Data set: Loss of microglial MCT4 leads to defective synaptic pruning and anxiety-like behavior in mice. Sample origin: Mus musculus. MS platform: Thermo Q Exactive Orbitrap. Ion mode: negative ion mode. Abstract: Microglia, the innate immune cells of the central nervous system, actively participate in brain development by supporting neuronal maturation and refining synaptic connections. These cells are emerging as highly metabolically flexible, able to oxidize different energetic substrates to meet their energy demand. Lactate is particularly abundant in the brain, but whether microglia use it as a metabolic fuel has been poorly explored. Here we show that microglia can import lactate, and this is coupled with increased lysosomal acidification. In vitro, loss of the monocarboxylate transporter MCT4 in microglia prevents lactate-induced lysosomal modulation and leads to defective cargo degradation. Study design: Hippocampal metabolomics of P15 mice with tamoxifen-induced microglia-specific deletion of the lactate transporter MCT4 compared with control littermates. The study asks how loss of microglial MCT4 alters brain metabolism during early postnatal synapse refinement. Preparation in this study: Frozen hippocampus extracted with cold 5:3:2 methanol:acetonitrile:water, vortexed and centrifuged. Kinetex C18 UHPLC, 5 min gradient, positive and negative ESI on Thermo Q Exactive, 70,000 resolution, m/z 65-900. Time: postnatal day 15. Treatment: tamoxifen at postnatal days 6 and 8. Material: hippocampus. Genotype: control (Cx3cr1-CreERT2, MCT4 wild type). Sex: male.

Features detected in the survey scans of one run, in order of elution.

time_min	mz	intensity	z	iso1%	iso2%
0.76	220.944	7.4e4	-	-	-
0.76	220.887	7.1e4	-	-	-
0.76	176.983	7.1e4	-	-	-
0.76	166.935	5.9e4	-	-	-
0.76	160.948	5.7e4	-	-	-
0.76	222.902	5.7e4	-	-	-
0.76	302.911	5.4e4	-	-	-
0.76	288.932	5.2e4	-	-	-
0.76	180.951	4.8e4	-	-	-
0.76	178.972	4.6e4	-	-	-
0.76	300.953	3.4e4	-	-	-
0.76	191.994	3.0e4	-	-	-
0.76	236.917	2.6e4	-	-	-
0.76	178.941	2.3e4	-	-	-
0.76	302.947	1.8e4	-	-	-
0.76	284.990	1.6e4	-	-	-
0.76	198.074	1.5e4	-	-	-
0.76	182.967	1.0e5	-	-	-
0.76	262.955	9.2e4	-	-	-
0.76	332.901	8.2e4	-	-	-
0.76	278.929	8.2e4	-	-	-
0.76	332.958	7.1e4	-	-	-
0.76	168.951	7.1e4	-	-	-
0.76	316.927	6.7e4	-	-	-
0.76	250.955	6.6e4	-	-	-
0.76	330.942	6.4e4	-	-	-
0.76	248.996	6.4e4	-	-	-
0.76	318.885	6.0e4	-	-	-
0.76	246.981	5.4e4	-	-	-
0.76	234.981	5.1e4	-	-	-
0.76	229.059	5.1e4	-	-	-
0.76	414.904	5.0e4	-	-	-
0.76	334.916	4.9e4	-	-	-
0.76	180.972	4.8e4	-	-	-
0.76	236.939	4.5e4	-	-	-
0.76	348.875	4.2e4	-	-	-
0.76	318.942	3.9e4	-	-	-
0.76	304.906	3.7e4	-	-	-
0.76	331.000	3.2e4	-	-	-
0.76	316.984	3.1e4	-	-	-
0.76	400.888	3.1e4	-	-	-
0.76	264.934	2.9e4	-	-	-
0.76	314.968	2.7e4	-	-	-
0.76	414.961	2.4e4	-	-	-
0.76	248.960	2.4e4	-	-	-
0.76	482.891	2.2e4	-	-	-
0.76	299.006	2.0e4	-	-	-
0.76	346.937	1.9e4	-	-	-
0.76	207.968	1.4e4	-	-	-
0.76	116.971	1.1e4	-	-	-
0.77	264.971	9.0e4	-	-	-
0.77	348.932	7.7e4	-	-	-
0.77	346.974	7.6e4	-	-	-
0.77	346.916	7.4e4	-	-	-
0.77	262.976	5.0e4	-	-	-
0.77	263.012	4.9e4	-	-	-
0.77	196.946	4.0e4	-	-	-
0.77	360.932	4.0e4	-	-	-
0.77	428.919	3.9e4	-	-	-
0.77	344.958	3.5e4	-	-	-
0.77	430.877	3.1e4	-	-	-
0.77	428.976	2.8e4	-	-	-
0.77	362.911	2.8e4	-	-	-
0.77	416.919	2.8e4	-	-	-
0.77	412.945	2.6e4	-	-	-
0.77	496.907	2.6e4	-	-	-
0.77	432.893	2.5e4	-	-	-
0.77	498.865	2.5e4	-	-	-
0.77	442.935	2.3e4	-	-	-
0.77	344.979	2.0e4	-	-	-
0.77	444.914	1.4e4	-	-	-
0.77	484.886	1.2e4	-	-	-
0.77	448.907	1.1e4	-	-	-
0.77	212.090	9.2e3	-	-	-
0.78	278.950	8.1e4	-	-	-
0.78	360.989	6.7e4	-	-	-
0.78	444.951	6.1e4	-	-	-
0.78	373.010	5.0e4	-	-	-
0.78	446.909	4.8e4	-	-	-
0.78	430.935	4.0e4	-	-	-
0.78	542.870	3.3e4	-	-	-
0.78	512.880	3.3e4	-	-	-
0.78	594.884	3.0e4	-	-	-
0.78	510.922	2.9e4	-	-	-
0.78	444.893	2.9e4	-	-	-
0.78	608.899	2.4e4	-	-	-
0.78	345.015	2.3e4	-	-	-
0.78	596.842	2.2e4	-	-	-
0.78	442.992	1.9e4	-	-	-
0.78	542.928	1.9e4	-	-	-
0.78	364.945	1.5e4	-	-	-
0.78	528.912	1.5e4	-	-	-
0.78	82.002	1.4e4	-	-	-
0.78	240.973	1.4e4	-	-	-
0.78	578.910	1.3e4	-	-	-
0.78	678.844	1.3e4	-	-	-
0.78	280.927	1.2e4	-	-	-
0.78	113.979	1.1e4	-	-	-
0.78	278.986	9.7e4	-	-	-
0.78	488.919	9.5e4	-	-	-
0.78	472.945	8.1e4	-	-	-
0.78	227.101	7.6e4	-	-	-
0.78	376.927	7.2e4	-	-	-
0.78	460.924	6.3e4	-	-	-
0.78	570.923	6.2e4	-	-	-
0.78	470.987	5.1e4	-	-	-
0.78	360.953	5.1e4	-	-	-
0.78	458.966	5.1e4	-	-	-
0.78	387.026	5.0e4	-	-	-
0.78	568.964	4.7e4	-	-	-
0.78	243.075	3.8e4	-	-	-
0.78	458.930	3.7e4	-	-	-
0.78	485.003	3.7e4	-	-	-
0.78	358.995	3.6e4	-	-	-
0.78	526.896	3.5e4	-	-	-
0.78	624.873	3.3e4	-	-	-
0.78	456.972	3.3e4	-	-	-
0.78	554.948	3.3e4	-	-	-
0.78	610.857	3.2e4	-	-	-
0.78	652.925	3.1e4	-	-	-
0.78	556.907	3.1e4	-	-	-
0.78	458.909	2.6e4	-	-	-
0.78	528.854	2.5e4	-	-	-
0.78	540.911	2.5e4	-	-	-
0.78	556.885	2.5e4	-	-	-
0.78	722.848	2.4e4	-	-	-
0.78	692.859	2.3e4	-	-	-
0.78	127.995	2.2e4	-	-	-
0.78	540.933	2.1e4	-	-	-
0.78	142.968	2.0e4	-	-	-
0.78	171.026	2.0e4	-	-	-
0.78	556.943	2.0e4	-	-	-
0.78	558.902	1.9e4	-	-	-
0.78	502.974	1.8e4	-	-	-
0.78	654.886	1.8e4	-	-	-
0.78	680.957	1.8e4	-	-	-
0.78	586.936	1.7e4	-	-	-
0.78	460.888	1.5e4	-	-	-
0.78	476.937	1.5e4	-	-	-
0.78	544.887	1.4e4	-	-	-
0.78	552.990	1.3e4	-	-	-
0.78	542.891	1.3e4	-	-	-
0.78	282.942	1.2e4	-	-	-
0.79	486.961	1.0e5	1	13	17
0.79	500.977	9.8e4	-	-	-
0.79	584.938	6.4e4	-	-	-
0.79	666.942	2.5e4	-	-	-
0.79	582.979	2.4e4	-	-	-
0.79	113.992	1.7e4	-	-	-
0.79	750.902	1.7e4	-	-	-
0.79	462.922	1.3e4	-	-	-
0.80	141.010	9.8e4	-	-	-
0.80	586.897	5.3e4	-	-	-
0.80	614.928	5.1e4	-	-	-
0.80	598.954	4.9e4	-	-	-
0.80	682.915	3.9e4	-	-	-
0.80	698.889	3.6e4	-	-	-
0.80	668.899	3.6e4	-	-	-
0.80	684.873	2.8e4	-	-	-
0.80	712.904	2.6e4	-	-	-
0.80	696.931	2.4e4	-	-	-
0.80	572.919	2.1e4	-	-	-
0.80	638.888	2.0e4	-	-	-
0.80	706.876	1.8e4	-	-	-
0.80	764.918	1.6e4	-	-	-
0.80	296.958	1.5e4	-	-	-
0.80	632.859	1.5e4	-	-	-
0.80	492.912	1.3e4	-	-	-
0.80	392.937	9.9e4	-	-	-
0.80	532.924	9.1e4	-	-	-
0.80	504.893	8.4e4	-	-	-
0.80	600.912	6.8e4	-	-	-
0.80	408.913	5.6e4	-	-	-
0.80	474.940	5.4e4	-	-	-
0.80	476.898	5.4e4	-	-	-
0.80	616.886	5.2e4	-	-	-
0.80	474.903	4.7e4	-	-	-
0.80	490.915	4.5e4	-	-	-
0.80	602.870	4.3e4	-	-	-
0.80	534.883	3.9e4	-	-	-
0.80	438.904	3.5e4	-	-	-
0.80	520.906	3.4e4	-	-	-
0.80	376.906	3.2e4	-	-	-
0.80	506.890	3.2e4	-	-	-
0.80	520.868	3.2e4	-	-	-
0.80	630.902	3.2e4	-	-	-
0.80	548.899	3.1e4	-	-	-
0.80	572.881	3.0e4	-	-	-
0.80	588.855	2.9e4	-	-	-
0.80	534.922	2.8e4	-	-	-
0.80	640.846	2.7e4	-	-	-
0.80	626.831	2.7e4	-	-	-
0.80	452.920	2.6e4	-	-	-
0.80	588.895	2.3e4	-	-	-
0.80	700.847	2.3e4	-	-	-
0.80	708.833	2.3e4	-	-	-
0.80	380.919	2.2e4	-	-	-
0.80	724.805	2.1e4	-	-	-
0.80	602.910	2.1e4	-	-	-
0.80	618.885	1.9e4	-	-	-
